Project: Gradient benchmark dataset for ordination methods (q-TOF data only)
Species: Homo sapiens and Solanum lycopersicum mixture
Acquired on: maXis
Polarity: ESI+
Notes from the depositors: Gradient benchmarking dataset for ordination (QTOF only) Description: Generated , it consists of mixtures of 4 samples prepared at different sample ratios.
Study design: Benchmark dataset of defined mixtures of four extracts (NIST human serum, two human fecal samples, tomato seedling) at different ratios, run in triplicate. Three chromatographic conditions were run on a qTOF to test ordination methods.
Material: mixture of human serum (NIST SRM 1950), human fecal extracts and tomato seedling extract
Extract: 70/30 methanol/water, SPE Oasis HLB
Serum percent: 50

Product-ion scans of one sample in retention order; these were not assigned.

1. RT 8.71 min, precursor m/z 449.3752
   ProductMz    abundance
     151.076         1000
     191.108          434
     205.126          177
     152.078          130
     165.092          119
     177.091           90
     123.080           58
     192.109           56
     339.289           42
     169.029           39
     206.126           38
     433.329           27
     167.075           27
     149.100           26
     135.082           25
     355.191           25
     176.082           24
     105.072           23

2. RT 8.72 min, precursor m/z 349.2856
   ProductMz    abundance
     179.144         1000
     180.147          117
     123.081          112
     193.157           52
     109.065           34
     133.102           29
     135.117           17
     289.251           17
     331.263           16
     175.153           16
     107.087           15
     251.208           14
     124.084           14
     161.123           12
      87.046           12
     132.958           12

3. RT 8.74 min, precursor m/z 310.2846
   ProductMz    abundance
     292.264         1000
     110.061          338
     293.267          223
     264.267          215
      96.050          104
     109.051           89
     107.083           71
     274.247           67
     249.172           66
     135.117           63
     228.983           63
     206.164           60
      96.083           59
     240.261           59
      95.050           58
     294.270           55

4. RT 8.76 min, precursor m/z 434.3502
   ProductMz    abundance
     177.092         1000
     161.132          499
     289.217          372
     273.223          165
     271.207          141
     150.067          135
     255.208          119
     178.098          109
     147.117           88
     253.194           85
     290.220           75
     175.075           68
     137.058           65
     416.328           61
     355.196           58
     163.111           49
     145.101           49
     138.067           48

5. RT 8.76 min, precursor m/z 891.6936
   ProductMz    abundance
     457.329         1000
     456.321          274
     458.333          265
     455.316           54
     459.357           33
     460.345           28
     889.674           25
     417.337           23
     321.288           18
     455.209           16
     156.074           12
     137.065           12
     553.219           12

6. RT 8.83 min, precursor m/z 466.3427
   ProductMz    abundance
     294.316         1000
     295.323          244
     312.326          228
     165.093          104
     155.012           84
     392.292           64
     305.244           49
     448.317           36
     463.311           34
     313.331           31
     189.129           26
     149.097           26
     393.300           23
     296.314           22
     166.098           21
     373.206           20
      84.083           17
     165.052           16

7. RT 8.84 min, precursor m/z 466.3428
   ProductMz    abundance
     294.315         1000
     295.319          193
     312.327          189
     313.327           46
     392.294           44
     155.012           39
     165.091           36
     448.318           22
      98.985           18
     296.324           13
     393.285           10

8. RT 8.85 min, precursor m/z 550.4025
   ProductMz    abundance
     184.075         1000
     104.108          188
     185.079           75
     373.223           50
     532.366           37
     258.108           35
     125.000           34
     504.272           33
     479.249           28
     229.109           25
     199.039           23
     367.321           23
     394.253           20
     195.095           20
     106.116           20
     179.984           19
     177.039           17

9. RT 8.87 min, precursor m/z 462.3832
   ProductMz    abundance
     165.092         1000
     205.124          120
     294.315          117
     166.094           99
     164.085           77
     426.347           69
     444.359           54
     149.097           48
     203.109           48
     427.356           47
     109.102           28
     189.094           28
     137.100           27
     312.325           21
     217.124           19
     428.358           18
     177.087           17
     445.366           17

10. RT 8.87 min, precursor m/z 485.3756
   ProductMz    abundance
     321.274         1000
     322.284          347
     165.093          279
     176.991          249
     445.259          193
     429.229          111
     483.345          109
     373.233           99
     334.307           98

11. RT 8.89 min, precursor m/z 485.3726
   ProductMz    abundance
     321.280         1000
     322.286          129
     323.275           72
     186.068           71
     445.274           66
     187.073           58
     165.090           57
     179.108           53
     461.229           51
     101.064           50
     123.044           48
     482.350           48
     188.069           44
     483.304           43
     203.140           41
     239.086           40
     185.010           40

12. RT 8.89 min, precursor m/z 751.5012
   ProductMz    abundance
     321.237         1000
     322.236          758
     693.470          649
     217.125          527
     220.937          527
     120.072          515
     506.286          515
     444.351          473
